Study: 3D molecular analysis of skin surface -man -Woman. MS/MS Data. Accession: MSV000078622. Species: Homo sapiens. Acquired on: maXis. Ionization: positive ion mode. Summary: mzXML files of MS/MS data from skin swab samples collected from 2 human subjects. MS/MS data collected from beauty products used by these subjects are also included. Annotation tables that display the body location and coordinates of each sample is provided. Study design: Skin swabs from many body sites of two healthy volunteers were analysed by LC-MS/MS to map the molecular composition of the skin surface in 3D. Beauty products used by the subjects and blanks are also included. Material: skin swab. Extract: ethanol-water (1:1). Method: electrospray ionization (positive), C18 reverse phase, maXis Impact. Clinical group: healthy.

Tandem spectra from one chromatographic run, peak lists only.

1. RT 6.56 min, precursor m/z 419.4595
m/z 134.999 = 73, 163.854 = 58, 214.887 = 56, 218.175 = 58, 227.207 = 64, 243.121 = 56, 283.257 = 67, 289.139 = 65, 298.295 = 93, 304.979 = 64, 325.125 = 91, 336.920 = 87, 343.924 = 55, 355.114 = 82, 400.914 = 60, 416.385 = 65, 416.765 = 100, 417.302 = 71.

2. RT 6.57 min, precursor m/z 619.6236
m/z 132.988 = 47, 142.936 = 44, 279.224 = 49, 288.145 = 52, 389.321 = 41, 407.273 = 44, 423.941 = 46, 435.087 = 54, 442.055 = 41, 480.949 = 45, 499.357 = 100, 515.354 = 54, 516.366 = 48, 539.414 = 54, 573.394 = 48, 591.788 = 45, 616.317 = 42, 617.375 = 42.

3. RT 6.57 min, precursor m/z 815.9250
m/z 103.056 = 100, 183.096 = 61, 215.094 = 78, 268.966 = 75, 271.150 = 76, 283.258 = 86, 306.945 = 64, 330.377 = 66, 331.177 = 64, 359.737 = 61, 375.198 = 66, 442.833 = 64, 474.946 = 93, 695.877 = 73, 713.392 = 78, 729.398 = 73, 735.764 = 88, 812.807 = 66.

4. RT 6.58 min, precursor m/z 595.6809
m/z 134.999 = 53, 188.064 = 64, 197.021 = 92, 243.122 = 58, 315.178 = 74, 331.166 = 56, 332.983 = 55, 380.968 = 64, 412.708 = 62, 456.240 = 58, 469.908 = 56, 487.153 = 53, 517.378 = 95, 518.378 = 69, 519.713 = 56, 523.298 = 56, 537.297 = 62, 552.649 = 100.

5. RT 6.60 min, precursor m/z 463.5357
m/z 92.904 = 52, 136.002 = 67, 233.957 = 94, 277.159 = 98, 283.161 = 100, 314.962 = 46, 332.144 = 52, 338.858 = 31, 360.866 = 33, 390.916 = 31, 393.154 = 98, 403.311 = 58, 424.211 = 38, 425.035 = 65, 428.838 = 56, 458.998 = 23, 461.414 = 90, 461.756 = 23.

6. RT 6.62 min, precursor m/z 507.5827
m/z 98.957 = 72, 121.068 = 62, 135.001 = 58, 144.080 = 97, 189.976 = 86, 210.115 = 77, 243.136 = 86, 257.953 = 61, 313.002 = 58, 322.190 = 56, 326.720 = 58, 345.239 = 56, 371.037 = 64, 395.046 = 61, 421.212 = 100, 468.791 = 69, 485.844 = 72, 492.335 = 62.

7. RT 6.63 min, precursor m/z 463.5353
m/z 176.985 = 65, 189.048 = 69, 191.026 = 76, 216.093 = 76, 292.883 = 100, 334.171 = 69, 376.967 = 69, 377.189 = 78, 379.079 = 82, 385.276 = 80, 392.192 = 65, 401.280 = 84, 411.351 = 67, 421.090 = 65, 431.215 = 67, 436.337 = 69, 456.155 = 73, 461.299 = 76.

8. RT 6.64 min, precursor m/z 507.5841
m/z 112.049 = 85, 127.038 = 100, 134.997 = 68, 142.062 = 97, 209.115 = 71, 220.981 = 78, 249.155 = 78, 254.974 = 88, 262.805 = 71, 315.034 = 83, 354.019 = 68, 384.109 = 80, 413.205 = 71, 414.975 = 76, 446.702 = 70, 451.805 = 86, 462.034 = 76, 498.394 = 85.

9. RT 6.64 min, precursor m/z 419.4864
m/z 126.073 = 45, 149.020 = 88, 281.954 = 59, 296.171 = 80, 310.827 = 59, 328.012 = 86, 330.026 = 78, 333.164 = 63, 344.866 = 63, 351.974 = 100, 359.163 = 76, 372.898 = 76, 372.967 = 100, 377.164 = 43, 379.998 = 69, 381.003 = 63, 398.884 = 71, 417.333 = 27.

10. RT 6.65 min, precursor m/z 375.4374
m/z 214.936 = 80, 232.173 = 70, 259.932 = 92, 286.981 = 74, 304.978 = 68, 308.988 = 52, 315.185 = 100, 356.288 = 92.

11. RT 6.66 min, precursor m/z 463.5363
m/z 111.030 = 69, 140.065 = 68, 158.957 = 72, 203.772 = 97, 257.995 = 68, 273.061 = 81, 281.763 = 86, 315.150 = 74, 364.953 = 83, 380.192 = 69, 399.242 = 80, 408.254 = 81, 424.285 = 71, 424.765 = 81, 425.183 = 74, 425.298 = 98, 447.346 = 66, 461.291 = 100.

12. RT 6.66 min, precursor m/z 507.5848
m/z 147.079 = 59, 155.080 = 72, 234.152 = 63, 254.139 = 76, 336.843 = 87, 359.032 = 46, 367.954 = 48, 382.442 = 100, 417.850 = 76, 445.152 = 81, 461.915 = 70, 465.892 = 72, 468.274 = 98, 468.304 = 80, 497.435 = 72, 504.954 = 56, 505.281 = 78, 505.384 = 54.

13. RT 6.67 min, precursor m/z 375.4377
m/z 153.943 = 33, 169.192 = 75, 199.177 = 100, 219.956 = 47, 265.962 = 88, 288.923 = 63, 309.026 = 73, 333.150 = 67, 334.149 = 75, 351.893 = 84, 372.991 = 55, 373.117 = 86.

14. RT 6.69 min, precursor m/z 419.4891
m/z 100.930 = 72, 127.033 = 100, 158.178 = 78, 190.985 = 96, 226.949 = 66, 287.092 = 98, 295.888 = 60, 302.136 = 76, 307.189 = 76, 310.154 = 74, 326.860 = 62, 362.903 = 44, 377.311 = 44, 377.976 = 36, 378.437 = 42, 379.730 = 26, 397.225 = 68, 417.375 = 46.

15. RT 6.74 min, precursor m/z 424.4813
m/z 171.991 = 69, 200.226 = 98, 209.098 = 91, 226.952 = 100, 238.197 = 52, 307.008 = 65, 316.012 = 87, 324.318 = 61, 333.949 = 78, 336.897 = 85, 339.903 = 76, 341.195 = 57, 354.019 = 93, 354.267 = 78, 400.324 = 9, 421.208 = 89, 422.222 = 80, 422.974 = 72.

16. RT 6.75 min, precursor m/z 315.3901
m/z 135.001 = 82, 165.160 = 100, 168.081 = 100, 203.063 = 100, 245.291 = 67, 245.905 = 47, 247.202 = 31, 291.176 = 78, 295.186 = 59, 297.158 = 67, 313.174 = 71, 313.227 = 51.

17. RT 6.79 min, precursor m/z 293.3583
m/z 102.012 = 23, 142.116 = 12, 160.132 = 100, 162.139 = 22, 196.052 = 12, 264.973 = 12, 265.148 = 5, 265.826 = 12, 274.219 = 5.

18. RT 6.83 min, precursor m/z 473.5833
m/z 127.884 = 46, 134.999 = 100, 173.041 = 66, 202.071 = 50, 231.806 = 36, 312.291 = 44, 328.142 = 35, 328.293 = 45, 337.112 = 36, 358.191 = 49, 384.951 = 37, 398.188 = 48, 414.039 = 54, 415.093 = 50, 429.914 = 33, 443.909 = 40, 471.215 = 40, 471.387 = 39.

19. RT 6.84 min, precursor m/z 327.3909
m/z 161.140 = 42, 187.156 = 12, 192.944 = 25, 210.753 = 10, 224.930 = 45, 246.080 = 42, 252.207 = 50, 261.175 = 51, 267.258 = 36, 275.277 = 50, 285.277 = 100, 285.714 = 26, 286.273 = 39, 291.186 = 40, 299.127 = 33, 324.683 = 50.

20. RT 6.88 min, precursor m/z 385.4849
m/z 88.891 = 22, 181.195 = 37, 188.239 = 35, 204.164 = 33, 216.939 = 28, 244.031 = 11, 324.939 = 45, 338.357 = 35, 340.288 = 24, 361.990 = 44, 365.318 = 24, 370.363 = 45, 383.189 = 100, 383.291 = 32.

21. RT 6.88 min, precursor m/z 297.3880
m/z 118.078 = 100, 123.119 = 75, 160.114 = 75, 190.932 = 76, 238.216 = 63, 257.249 = 69, 263.237 = 82.

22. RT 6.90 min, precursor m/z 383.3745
m/z 135.930 = 55, 140.914 = 55, 197.865 = 56, 213.768 = 81, 257.918 = 59, 281.176 = 55, 291.163 = 53, 295.991 = 51, 296.895 = 56, 297.296 = 54, 314.997 = 59, 326.925 = 45, 345.306 = 76, 345.916 = 58, 381.252 = 100, 381.290 = 69, 381.333 = 58, 383.380 = 60.

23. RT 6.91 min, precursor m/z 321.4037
m/z 177.083 = 51, 200.865 = 57, 218.866 = 43, 263.024 = 87, 264.961 = 37, 272.193 = 69, 285.187 = 44, 303.219 = 47, 318.312 = 37, 319.133 = 45, 319.197 = 44, 319.224 = 100.

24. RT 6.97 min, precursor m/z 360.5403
m/z 107.967 = 100, 240.997 = 75, 278.858 = 81, 301.199 = 33, 316.720 = 17, 358.180 = 50, 358.225 = 69.

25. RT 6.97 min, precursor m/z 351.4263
m/z 94.125 = 6, 200.925 = 12, 295.279 = 100, 313.298 = 65, 317.280 = 40, 331.295 = 96, 349.175 = 56.

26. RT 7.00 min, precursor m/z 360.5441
m/z 130.860 = 100, 142.831 = 50, 153.094 = 76, 158.960 = 69, 202.967 = 60, 240.268 = 55, 263.980 = 86, 267.268 = 67, 268.291 = 69, 276.219 = 79, 281.132 = 31, 309.779 = 83.

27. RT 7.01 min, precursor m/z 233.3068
m/z 133.075 = 52, 159.103 = 100, 165.114 = 67, 193.120 = 87, 217.165 = 88, 218.160 = 98, 231.141 = 75.

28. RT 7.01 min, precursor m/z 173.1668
m/z 132.010 = 85, 141.091 = 100, 153.124 = 62.

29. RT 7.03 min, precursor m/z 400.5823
m/z 84.945 = 53, 135.004 = 29, 160.010 = 34, 198.983 = 33, 216.989 = 32, 217.033 = 32, 243.934 = 30, 248.110 = 15, 248.797 = 40, 283.258 = 48, 311.291 = 100, 312.309 = 39, 315.012 = 45, 316.330 = 17, 332.939 = 36, 339.913 = 39, 343.950 = 36, 398.264 = 16.

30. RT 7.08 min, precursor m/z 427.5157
m/z 127.945 = 23, 170.798 = 37, 188.121 = 39, 221.905 = 6, 226.949 = 43, 297.934 = 46, 311.291 = 100, 339.873 = 36, 346.138 = 44, 370.198 = 43, 371.297 = 57, 380.064 = 34, 406.988 = 47, 408.173 = 28, 425.283 = 52, 425.343 = 46.

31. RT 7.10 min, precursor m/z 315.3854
m/z 185.971 = 69, 210.011 = 50, 228.236 = 62, 254.259 = 67, 296.263 = 95, 299.199 = 59, 300.019 = 95, 301.212 = 74, 309.257 = 100, 313.199 = 55, 313.357 = 57.

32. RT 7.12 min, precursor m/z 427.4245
m/z 129.983 = 75, 142.938 = 52, 220.934 = 71, 265.057 = 50, 285.062 = 40, 309.911 = 83, 310.998 = 65, 334.927 = 60, 336.021 = 62, 347.683 = 94, 348.284 = 85, 359.027 = 88, 383.227 = 58, 396.213 = 100, 425.227 = 75, 425.276 = 77, 425.362 = 71, 425.876 = 75.

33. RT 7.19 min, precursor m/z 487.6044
m/z 86.042 = 53, 102.069 = 100, 134.083 = 61, 156.895 = 49, 227.126 = 53, 266.238 = 50, 269.799 = 60, 304.892 = 79, 305.013 = 43, 316.819 = 43, 353.126 = 43, 369.276 = 60, 419.100 = 56, 446.101 = 56, 483.589 = 53, 485.283 = 61, 485.336 = 74, 486.007 = 56.

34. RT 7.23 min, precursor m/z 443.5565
m/z 123.915 = 67, 134.994 = 72, 243.940 = 52, 269.112 = 85, 279.280 = 8, 306.934 = 52, 312.296 = 79, 353.708 = 57, 382.772 = 44, 382.834 = 66, 425.318 = 62, 426.221 = 59, 437.772 = 26, 441.193 = 66, 441.247 = 100, 441.322 = 46.

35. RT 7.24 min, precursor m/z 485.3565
m/z 129.933 = 70, 134.998 = 70, 149.891 = 77, 152.158 = 77, 268.858 = 68, 313.150 = 64, 339.979 = 66, 376.013 = 77, 391.184 = 71, 392.125 = 71, 406.318 = 68, 420.077 = 70, 438.230 = 88, 443.264 = 77, 449.789 = 71, 483.218 = 89, 483.252 = 89, 483.553 = 100.

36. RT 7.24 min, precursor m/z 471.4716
m/z 138.979 = 67, 177.154 = 69, 185.053 = 11, 206.968 = 71, 213.076 = 29, 221.185 = 96, 246.970 = 91, 315.188 = 91, 359.031 = 71, 370.864 = 76, 373.224 = 51, 395.121 = 33, 433.304 = 87, 441.255 = 100.

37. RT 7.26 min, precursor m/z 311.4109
m/z 143.031 = 61, 178.095 = 50, 206.994 = 77, 216.822 = 52, 222.988 = 86, 280.162 = 93, 283.221 = 43, 286.105 = 100, 309.129 = 79, 309.162 = 54.

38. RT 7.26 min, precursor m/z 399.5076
m/z 129.986 = 53, 135.001 = 43, 137.174 = 35, 140.911 = 53, 195.195 = 30, 310.312 = 67, 311.290 = 42, 319.154 = 60, 324.741 = 95, 332.946 = 42, 354.862 = 55, 357.224 = 70, 359.242 = 48, 381.150 = 63, 397.109 = 62, 397.228 = 100, 397.296 = 47, 397.324 = 83.

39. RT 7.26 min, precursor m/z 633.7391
m/z 146.091 = 90, 192.135 = 65, 225.751 = 74, 245.138 = 68, 257.915 = 68, 270.977 = 82, 277.998 = 69, 311.287 = 100, 371.240 = 87, 390.248 = 95, 432.443 = 90, 441.276 = 76, 485.292 = 71, 502.823 = 87, 576.638 = 74, 598.642 = 69, 599.353 = 66, 621.192 = 79.

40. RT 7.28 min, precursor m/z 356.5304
m/z 113.081 = 9, 123.117 = 13, 139.148 = 9, 157.985 = 10, 195.170 = 15, 227.219 = 12, 295.279 = 10, 297.169 = 11, 303.303 = 11, 312.154 = 9, 313.292 = 13, 321.310 = 13, 322.315 = 10, 331.300 = 14, 338.340 = 100, 339.345 = 33, 342.306 = 10, 354.265 = 16.

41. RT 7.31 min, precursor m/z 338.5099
m/z 95.088 = 49, 96.090 = 50, 111.118 = 58, 112.874 = 33, 127.143 = 53, 128.103 = 100, 148.928 = 52, 176.028 = 37, 198.184 = 48, 205.187 = 94, 208.210 = 67, 234.859 = 16, 246.199 = 47, 247.243 = 53, 275.880 = 38, 282.305 = 9, 313.792 = 36, 321.301 = 50.

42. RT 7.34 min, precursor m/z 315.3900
m/z 202.975 = 59, 215.079 = 54, 228.228 = 95, 282.051 = 41, 297.770 = 13, 313.161 = 100, 313.210 = 92.

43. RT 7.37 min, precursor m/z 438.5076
m/z 77.886 = 50, 134.113 = 74, 202.759 = 52, 265.194 = 100, 304.107 = 65, 311.062 = 65, 313.146 = 48, 355.931 = 69, 368.897 = 69, 390.936 = 50, 395.224 = 78, 396.876 = 65, 397.197 = 70, 397.935 = 67, 403.815 = 57, 435.290 = 43, 436.009 = 30, 436.998 = 56.

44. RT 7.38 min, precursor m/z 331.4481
m/z 91.053 = 11, 222.229 = 8, 225.742 = 17, 237.218 = 12, 239.235 = 48, 239.267 = 11, 240.236 = 18, 275.767 = 7, 276.928 = 9, 279.121 = 10, 286.199 = 15, 292.189 = 8, 312.228 = 15, 313.271 = 100, 314.265 = 16, 314.688 = 6, 329.195 = 19, 329.896 = 6.

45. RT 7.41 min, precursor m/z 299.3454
m/z 144.860 = 74, 171.172 = 65, 173.146 = 89, 208.072 = 65, 220.207 = 37, 231.132 = 85, 239.230 = 100, 256.087 = 63, 257.245 = 100, 297.169 = 57, 297.261 = 61.

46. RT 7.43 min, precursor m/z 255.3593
m/z 121.097 = 42, 123.117 = 66, 131.043 = 48, 135.116 = 49, 139.106 = 47, 140.112 = 44, 149.127 = 43, 151.146 = 43, 153.122 = 41, 171.170 = 58, 181.162 = 63, 192.992 = 36, 193.994 = 52, 195.207 = 44, 213.181 = 38, 219.209 = 90, 220.212 = 100, 237.231 = 60.

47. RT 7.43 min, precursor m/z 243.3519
m/z 84.954 = 53, 101.950 = 100, 106.956 = 51, 111.122 = 76, 131.009 = 83, 134.099 = 80, 142.931 = 49, 171.084 = 43, 184.896 = 49, 192.122 = 63, 241.170 = 53.

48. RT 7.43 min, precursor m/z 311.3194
m/z 80.014 = 74, 106.073 = 70, 107.965 = 62, 146.069 = 66, 161.097 = 100, 162.096 = 63, 184.885 = 70, 226.107 = 45, 249.174 = 55, 255.101 = 64, 293.169 = 41, 294.185 = 51, 309.131 = 55.

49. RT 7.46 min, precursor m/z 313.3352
m/z 118.856 = 33, 135.043 = 36, 135.098 = 7, 157.084 = 30, 161.014 = 28, 161.094 = 42, 170.865 = 28, 187.034 = 30, 196.117 = 27, 258.852 = 31, 265.956 = 5, 269.152 = 20, 273.215 = 23, 293.060 = 26, 309.376 = 14, 311.164 = 100.

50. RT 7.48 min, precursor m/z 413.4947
m/z 184.888 = 71, 203.029 = 75, 207.063 = 64, 290.826 = 93, 295.792 = 39, 327.094 = 81, 331.068 = 66, 335.187 = 51, 342.196 = 78, 343.231 = 59, 351.922 = 47, 353.271 = 80, 370.167 = 68, 372.253 = 100, 373.083 = 58, 393.356 = 64, 410.448 = 73, 411.319 = 85.

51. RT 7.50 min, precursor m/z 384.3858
m/z 148.930 = 84, 153.176 = 68, 208.092 = 82, 223.976 = 77, 244.149 = 62, 249.912 = 62, 272.064 = 89, 273.077 = 84, 288.270 = 96, 314.850 = 71, 320.863 = 84, 325.046 = 75, 332.079 = 100, 339.349 = 73, 341.228 = 64, 345.225 = 77, 360.171 = 62, 382.313 = 62.

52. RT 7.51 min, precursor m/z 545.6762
m/z 125.934 = 45, 182.088 = 45, 184.888 = 57, 197.806 = 43, 207.083 = 61, 243.090 = 51, 281.176 = 62, 300.206 = 52, 321.194 = 78, 327.220 = 49, 357.232 = 43, 382.294 = 54, 384.191 = 100, 413.149 = 46, 446.219 = 93, 481.264 = 64, 502.052 = 59, 537.325 = 65.

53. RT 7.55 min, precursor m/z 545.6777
m/z 133.085 = 91, 135.002 = 93, 166.085 = 89, 177.104 = 72, 178.117 = 89, 232.131 = 95, 269.874 = 86, 270.977 = 68, 385.675 = 63, 393.009 = 63, 398.297 = 63, 399.382 = 65, 417.151 = 68, 434.884 = 100, 485.986 = 65, 494.033 = 75, 515.359 = 72, 523.258 = 65.

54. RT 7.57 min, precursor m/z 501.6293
m/z 135.011 = 98, 149.063 = 56, 182.098 = 100, 213.073 = 90, 225.058 = 92, 296.884 = 83, 301.209 = 63, 358.150 = 75, 362.941 = 56, 389.309 = 63, 406.900 = 79, 431.174 = 73, 465.239 = 50, 481.268 = 87, 494.661 = 65, 497.333 = 56, 499.207 = 71, 499.269 = 85.

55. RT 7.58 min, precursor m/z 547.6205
m/z 184.896 = 34, 205.948 = 31, 248.097 = 28, 266.056 = 31, 377.210 = 28, 436.263 = 47, 479.231 = 29, 480.919 = 37, 527.307 = 46, 532.015 = 44, 538.709 = 54, 539.597 = 49, 540.299 = 40, 542.007 = 40, 545.110 = 31, 545.395 = 100, 545.515 = 29, 545.738 = 30.

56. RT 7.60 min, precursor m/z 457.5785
m/z 109.103 = 72, 155.869 = 46, 231.216 = 57, 246.998 = 33, 305.083 = 84, 320.980 = 61, 364.276 = 43, 372.402 = 49, 379.253 = 100, 414.979 = 46, 441.151 = 39, 451.205 = 59, 452.008 = 38, 455.322 = 49.

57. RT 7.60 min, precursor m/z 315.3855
m/z 179.988 = 88, 187.110 = 74, 247.008 = 76, 277.779 = 94, 310.939 = 100, 313.202 = 64.

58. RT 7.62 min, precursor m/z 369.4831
m/z 132.890 = 50, 150.916 = 57, 172.879 = 76, 185.901 = 72, 222.122 = 83, 269.152 = 100, 295.904 = 59, 302.963 = 96, 303.996 = 98, 307.151 = 70, 308.981 = 70, 329.235 = 69, 350.326 = 74, 355.297 = 43, 367.188 = 87, 367.256 = 83, 367.286 = 43, 367.328 = 83.

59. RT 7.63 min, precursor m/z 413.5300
m/z 195.009 = 85, 287.008 = 83, 321.822 = 100, 327.130 = 25, 353.851 = 83, 354.263 = 83, 371.033 = 15, 394.370 = 67, 411.339 = 67.

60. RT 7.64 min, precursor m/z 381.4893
m/z 134.999 = 53, 185.096 = 15, 207.958 = 15, 232.152 = 100, 247.033 = 36, 255.047 = 47, 279.164 = 55, 291.839 = 56, 310.967 = 39, 313.108 = 48, 313.150 = 64, 314.990 = 52, 321.697 = 52, 324.308 = 83, 345.805 = 38, 354.743 = 62, 376.874 = 67.

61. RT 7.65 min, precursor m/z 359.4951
m/z 95.090 = 13, 137.127 = 24, 149.930 = 15, 198.894 = 3, 220.928 = 14, 226.953 = 23, 267.271 = 46, 268.272 = 20, 279.207 = 18, 285.283 = 26, 315.666 = 31, 339.287 = 16, 340.362 = 20, 341.304 = 100, 342.115 = 18, 342.301 = 42, 344.899 = 14.

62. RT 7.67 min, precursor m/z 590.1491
m/z 153.080 = 78, 187.239 = 76, 217.068 = 93, 315.019 = 100, 316.713 = 69, 317.004 = 64, 358.275 = 78, 381.279 = 83, 382.302 = 64, 463.186 = 64, 530.355 = 81, 567.013 = 76, 575.502 = 97, 577.361 = 72, 584.829 = 71, 588.140 = 81, 588.354 = 84, 588.609 = 78.

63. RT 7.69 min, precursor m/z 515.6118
m/z 134.997 = 80, 164.106 = 47, 315.008 = 96, 321.248 = 55, 363.176 = 69, 378.297 = 100, 382.290 = 53, 426.205 = 57, 471.929 = 49, 495.785 = 55, 501.259 = 63, 513.364 = 57.

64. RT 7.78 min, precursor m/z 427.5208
m/z 140.074 = 21, 202.972 = 18, 226.952 = 13, 231.737 = 21, 247.018 = 14, 270.146 = 11, 288.913 = 16, 314.994 = 13, 320.880 = 10, 342.207 = 11, 358.836 = 21, 369.724 = 12, 382.893 = 11, 385.194 = 18, 400.862 = 15, 403.220 = 14, 412.317 = 19, 425.284 = 100.

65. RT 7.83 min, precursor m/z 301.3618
m/z 131.111 = 42, 179.831 = 8, 217.147 = 62, 222.226 = 43, 240.238 = 43, 257.248 = 56, 258.246 = 100, 259.259 = 51, 275.245 = 40, 276.256 = 39, 299.368 = 37.

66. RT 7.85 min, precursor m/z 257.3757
m/z 95.086 = 32, 99.081 = 40, 103.076 = 30, 104.077 = 32, 115.075 = 34, 125.096 = 28, 131.106 = 30, 145.123 = 30, 159.141 = 28, 189.998 = 25, 199.171 = 41, 201.186 = 31, 212.107 = 31, 219.204 = 100, 224.197 = 23, 225.142 = 51, 233.230 = 32, 239.240 = 40.

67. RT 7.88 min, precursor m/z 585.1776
m/z 226.948 = 76, 246.942 = 67, 260.233 = 100, 263.130 = 81, 313.238 = 89, 338.975 = 57, 348.203 = 96, 417.110 = 54, 450.828 = 70, 455.267 = 68, 515.385 = 57, 560.591 = 74, 569.901 = 85, 572.369 = 65, 581.378 = 74, 583.236 = 56, 583.284 = 87, 583.378 = 70.

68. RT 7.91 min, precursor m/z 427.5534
m/z 195.056 = 41, 220.958 = 29, 226.948 = 96, 312.879 = 58, 314.902 = 61, 326.749 = 50, 347.913 = 64, 356.961 = 24, 360.031 = 47, 362.914 = 64, 370.945 = 55, 385.311 = 45, 392.728 = 9, 397.244 = 64, 409.388 = 44, 411.331 = 62, 425.279 = 100, 425.355 = 35.

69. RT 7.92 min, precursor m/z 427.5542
m/z 158.962 = 24, 188.176 = 21, 204.762 = 27, 211.927 = 23, 226.949 = 93, 230.216 = 32, 286.944 = 23, 317.088 = 21, 328.124 = 24, 340.879 = 25, 341.416 = 37, 377.910 = 24, 380.774 = 22, 385.244 = 47, 425.232 = 26, 425.286 = 100, 425.322 = 39, 425.352 = 24.

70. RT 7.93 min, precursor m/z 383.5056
m/z 109.884 = 23, 155.078 = 18, 168.037 = 14, 187.075 = 12, 197.080 = 17, 208.061 = 13, 244.064 = 13, 246.851 = 11, 256.112 = 10, 315.012 = 15, 338.009 = 13, 338.343 = 29, 339.341 = 14, 339.382 = 11, 365.325 = 18, 367.878 = 18, 376.090 = 11, 381.293 = 100.

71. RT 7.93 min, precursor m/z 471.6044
m/z 154.971 = 98, 171.063 = 61, 204.935 = 84, 248.944 = 73, 270.233 = 84, 270.972 = 86, 281.863 = 51, 296.898 = 84, 342.324 = 59, 368.737 = 82, 404.955 = 41, 405.200 = 86, 429.287 = 90, 450.081 = 61, 468.270 = 100, 469.265 = 53, 469.394 = 69.

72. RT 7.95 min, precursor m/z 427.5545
m/z 107.086 = 90, 134.999 = 75, 143.014 = 84, 153.092 = 78, 226.949 = 55, 251.188 = 88, 264.294 = 57, 274.259 = 98, 313.273 = 63, 317.078 = 14, 354.196 = 100, 367.374 = 51, 389.195 = 53, 425.292 = 94, 425.355 = 55.

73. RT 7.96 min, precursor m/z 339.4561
m/z 134.997 = 50, 270.983 = 100, 317.961 = 60.

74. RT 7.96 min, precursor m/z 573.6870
m/z 132.981 = 68, 226.958 = 68, 268.333 = 68, 369.199 = 58, 373.179 = 61, 437.252 = 77, 444.879 = 70, 475.875 = 81, 492.936 = 75, 502.891 = 68, 507.233 = 81, 520.653 = 86, 523.804 = 100, 528.665 = 77, 535.329 = 75, 569.187 = 72, 570.552 = 89, 570.847 = 60.
